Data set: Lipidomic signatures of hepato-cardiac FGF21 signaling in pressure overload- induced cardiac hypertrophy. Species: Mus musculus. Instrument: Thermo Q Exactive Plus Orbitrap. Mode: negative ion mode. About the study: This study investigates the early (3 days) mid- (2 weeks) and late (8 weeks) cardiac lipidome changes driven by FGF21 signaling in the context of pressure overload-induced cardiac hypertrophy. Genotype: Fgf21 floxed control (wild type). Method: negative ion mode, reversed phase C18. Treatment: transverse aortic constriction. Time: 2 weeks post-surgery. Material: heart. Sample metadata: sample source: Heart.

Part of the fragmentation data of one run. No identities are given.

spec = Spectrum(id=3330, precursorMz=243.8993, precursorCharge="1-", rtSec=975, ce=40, productMz=[243.900, 217.901, 197.906, 159.893, 158.974, 151.912, 119.922, 115.919, 61.987], rel_int=[0.22, 0.03, 0.19, 0.02, 0.08, 0.02, 0.03, 0.43, 1.00])

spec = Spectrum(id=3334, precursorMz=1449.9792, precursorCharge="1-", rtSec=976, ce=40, productMz=[1449.980, 833.476, 831.452, 753.509, 751.497, 697.483, 696.470, 695.466, 557.098, 433.239, 417.242, 416.231, 415.227, 281.248, 280.235, 279.233, 255.232, 152.995], rel_int=[1.00, 0.03, 0.03, 0.04, 0.02, 0.23, 0.09, 0.26, 0.02, 0.04, 0.02, 0.03, 0.18, 0.16, 0.13, 0.80, 0.03, 0.37])

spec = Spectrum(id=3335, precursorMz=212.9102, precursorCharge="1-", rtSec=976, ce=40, productMz=[212.910, 192.990, 118.923, 112.984, 68.994], rel_int=[0.24, 0.03, 1.00, 0.05, 0.04])

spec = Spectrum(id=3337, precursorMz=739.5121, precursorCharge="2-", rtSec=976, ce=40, productMz=[1199.786, 1198.773, 467.146, 445.271, 417.242, 415.227, 311.297, 310.285, 309.279, 308.266, 307.264, 282.251, 281.248, 280.236, 279.232, 255.235, 152.995, 116.241], rel_int=[0.05, 0.05, 0.03, 0.04, 0.09, 0.20, 0.04, 0.08, 0.26, 0.05, 0.18, 0.16, 0.77, 0.21, 1.00, 0.04, 0.36, 0.03])

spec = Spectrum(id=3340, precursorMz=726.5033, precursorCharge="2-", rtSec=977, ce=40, productMz=[1386.458, 1374.207, 1171.759, 1170.747, 726.510, 418.243, 417.241, 415.226, 391.226, 326.375, 307.264, 283.261, 282.252, 281.248, 280.236, 279.232, 255.234, 152.995], rel_int=[0.03, 0.03, 0.07, 0.03, 0.04, 0.03, 0.12, 0.16, 0.02, 0.02, 0.09, 0.04, 0.16, 1.00, 0.12, 0.54, 0.11, 0.22])

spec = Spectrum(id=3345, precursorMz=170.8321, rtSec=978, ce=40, productMz=[170.832, 151.000, 142.991, 130.993, 127.075, 126.880, 120.989, 104.994, 102.998, 92.994, 82.992, 68.994, 68.950, 61.987], rel_int=[1.00, 0.02, 0.06, 0.02, 0.03, 0.02, 0.03, 0.11, 0.02, 0.08, 0.01, 0.02, 0.01, 0.15])

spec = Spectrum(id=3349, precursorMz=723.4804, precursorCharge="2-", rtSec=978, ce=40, productMz=[1419.839, 1167.728, 592.363, 437.266, 419.255, 419.207, 415.227, 303.233, 283.264, 280.237, 279.233, 152.995], rel_int=[0.02, 0.03, 0.03, 0.03, 0.10, 0.02, 0.17, 0.02, 0.22, 0.10, 1.00, 0.26])

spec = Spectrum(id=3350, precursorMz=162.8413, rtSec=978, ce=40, productMz=[162.841, 145.888, 142.991, 142.923, 119.049, 119.012, 118.991, 118.923, 116.920, 115.919, 100.925, 94.992, 92.994, 91.017], rel_int=[0.76, 0.04, 0.15, 0.04, 0.05, 0.06, 0.16, 0.11, 1.00, 0.05, 0.04, 0.05, 0.33, 0.06])

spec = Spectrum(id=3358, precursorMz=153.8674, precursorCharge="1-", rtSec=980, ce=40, productMz=[153.867, 108.007, 106.578, 84.753, 80.296, 73.658, 70.423], rel_int=[1.00, 0.02, 0.01, 0.02, 0.01, 0.01, 0.01])

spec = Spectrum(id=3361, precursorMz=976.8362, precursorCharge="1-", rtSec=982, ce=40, productMz=[919.234, 729.745, 364.447, 327.234, 283.243, 263.772, 203.929, 176.198, 84.978], rel_int=[0.15, 0.16, 0.14, 1.00, 0.17, 0.12, 0.14, 0.15, 0.14])

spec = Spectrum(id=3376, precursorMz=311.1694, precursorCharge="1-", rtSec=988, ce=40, productMz=[311.169, 256.780, 250.994, 239.074, 230.987, 230.024, 226.993, 216.009, 204.830, 202.991, 197.028, 183.011, 69.077, 68.994, 62.909], rel_int=[1.00, 0.01, 0.01, 0.01, 0.01, 0.01, 0.01, 0.02, 0.01, 0.02, 0.03, 0.43, 0.02, 0.01, 0.01])

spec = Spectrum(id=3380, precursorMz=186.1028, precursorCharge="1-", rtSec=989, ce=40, productMz=[186.103, 184.042, 170.071, 166.992, 158.893, 145.075, 142.897, 127.888, 116.919, 115.919, 100.945, 99.924, 61.987], rel_int=[0.49, 0.04, 0.11, 0.03, 0.02, 0.03, 0.03, 0.04, 0.02, 1.00, 0.14, 0.05, 0.12])

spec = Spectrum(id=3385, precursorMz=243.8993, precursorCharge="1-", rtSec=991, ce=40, productMz=[243.900, 197.906, 158.974, 151.913, 115.919, 61.987], rel_int=[0.26, 0.22, 0.05, 0.02, 0.25, 1.00])

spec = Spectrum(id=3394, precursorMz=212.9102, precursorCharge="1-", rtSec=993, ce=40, productMz=[212.910, 192.990, 164.996, 118.923, 112.985, 68.994], rel_int=[0.21, 0.05, 0.02, 1.00, 0.04, 0.03])

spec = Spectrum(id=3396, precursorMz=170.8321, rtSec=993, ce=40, productMz=[170.832, 142.991, 132.857, 127.075, 125.891, 124.893, 120.990, 104.994, 102.999, 92.994, 82.992, 69.015, 63.996, 61.987], rel_int=[1.00, 0.08, 0.01, 0.03, 0.02, 0.05, 0.03, 0.10, 0.02, 0.08, 0.01, 0.04, 0.01, 0.27])

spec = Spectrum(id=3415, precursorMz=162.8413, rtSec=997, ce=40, productMz=[162.841, 142.992, 119.049, 119.012, 118.991, 118.922, 116.919, 115.919, 114.999, 94.993, 92.994, 91.017, 68.994, 61.987], rel_int=[0.73, 0.14, 0.05, 0.03, 0.15, 0.04, 1.00, 0.03, 0.02, 0.09, 0.23, 0.06, 0.02, 0.04])

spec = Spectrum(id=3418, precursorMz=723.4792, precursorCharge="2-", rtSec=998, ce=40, productMz=[1266.550, 1168.734, 1167.741, 733.289, 648.142, 592.362, 552.546, 547.769, 511.155, 439.228, 437.270, 419.259, 415.227, 303.235, 283.264, 280.235, 279.233, 152.995], rel_int=[0.03, 0.03, 0.05, 0.03, 0.02, 0.03, 0.02, 0.02, 0.02, 0.02, 0.06, 0.13, 0.18, 0.04, 0.28, 0.07, 1.00, 0.28])

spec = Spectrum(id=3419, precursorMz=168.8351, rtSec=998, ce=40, productMz=[168.835, 153.872, 148.984, 134.864, 128.994, 128.870, 125.096, 125.060, 120.989, 115.919, 109.028, 92.994], rel_int=[1.00, 0.01, 0.01, 0.02, 0.04, 0.02, 0.04, 0.01, 0.03, 0.02, 0.01, 0.02])

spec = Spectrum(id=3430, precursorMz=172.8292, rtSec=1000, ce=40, productMz=[172.830, 155.033, 152.995, 132.989, 129.091, 129.054, 128.880, 127.872, 126.889, 111.080, 111.044, 104.994, 87.007, 83.049, 68.994, 61.987, 59.012, 57.033], rel_int=[1.00, 0.02, 0.07, 0.05, 0.04, 0.03, 0.03, 0.04, 0.03, 0.11, 0.03, 0.04, 0.04, 0.02, 0.02, 0.24, 0.03, 0.02])

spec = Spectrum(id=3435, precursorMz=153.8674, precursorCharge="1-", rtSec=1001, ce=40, productMz=[153.868, 148.057, 61.987], rel_int=[1.00, 0.02, 0.06])

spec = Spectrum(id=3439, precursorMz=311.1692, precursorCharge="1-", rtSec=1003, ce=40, productMz=[311.169, 290.984, 271.001, 216.009, 204.991, 197.027, 183.011, 182.903, 178.994, 163.839, 119.048, 115.919], rel_int=[1.00, 0.01, 0.02, 0.03, 0.01, 0.02, 0.47, 0.01, 0.01, 0.01, 0.01, 0.01])

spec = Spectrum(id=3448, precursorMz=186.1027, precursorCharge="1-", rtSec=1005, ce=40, productMz=[186.103, 184.042, 170.072, 158.892, 142.897, 127.888, 116.927, 116.920, 115.919, 111.893, 100.945, 99.924, 61.987, 57.974], rel_int=[0.37, 0.02, 0.06, 0.02, 0.02, 0.03, 0.03, 0.04, 1.00, 0.02, 0.08, 0.05, 0.10, 0.03])

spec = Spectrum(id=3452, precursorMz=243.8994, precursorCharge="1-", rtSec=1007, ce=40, productMz=[243.900, 197.906, 158.974, 151.912, 115.919, 61.987], rel_int=[0.22, 0.21, 0.03, 0.03, 0.16, 1.00])

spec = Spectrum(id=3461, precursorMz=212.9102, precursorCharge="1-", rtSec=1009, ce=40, productMz=[212.911, 192.990, 118.923, 112.984, 68.994], rel_int=[0.27, 0.05, 1.00, 0.04, 0.05])

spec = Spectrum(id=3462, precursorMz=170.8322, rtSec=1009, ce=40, productMz=[170.832, 151.000, 142.991, 127.075, 124.893, 120.989, 105.918, 104.994, 102.999, 92.994, 61.987], rel_int=[1.00, 0.02, 0.10, 0.04, 0.04, 0.04, 0.03, 0.15, 0.04, 0.13, 0.24])

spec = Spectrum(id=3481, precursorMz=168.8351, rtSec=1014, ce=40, productMz=[168.835, 134.864, 128.994, 128.870, 125.096, 125.059, 120.989, 115.920, 92.994, 91.005, 50.998], rel_int=[1.00, 0.02, 0.03, 0.02, 0.03, 0.02, 0.02, 0.03, 0.02, 0.01, 0.01])

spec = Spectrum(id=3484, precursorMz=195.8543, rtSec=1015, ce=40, productMz=[195.854, 160.841, 149.857, 99.924, 61.987], rel_int=[0.04, 0.20, 0.08, 0.02, 1.00])

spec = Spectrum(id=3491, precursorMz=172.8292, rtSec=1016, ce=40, productMz=[172.830, 155.033, 154.947, 152.995, 132.989, 129.091, 129.054, 128.880, 127.872, 126.889, 111.080, 111.044, 104.994, 87.007, 85.028, 83.049, 61.987, 59.012], rel_int=[1.00, 0.02, 0.02, 0.02, 0.03, 0.03, 0.03, 0.03, 0.03, 0.02, 0.10, 0.03, 0.03, 0.04, 0.02, 0.02, 0.22, 0.02])

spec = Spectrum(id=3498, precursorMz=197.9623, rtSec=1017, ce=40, productMz=[162.838, 160.841, 112.984, 106.917, 103.975, 97.930, 68.994, 61.987], rel_int=[0.11, 0.04, 0.08, 0.02, 0.16, 0.03, 0.06, 1.00])

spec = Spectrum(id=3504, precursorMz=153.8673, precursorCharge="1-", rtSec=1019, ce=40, productMz=[153.868, 118.899, 99.019, 61.987], rel_int=[1.00, 0.02, 0.01, 0.11])
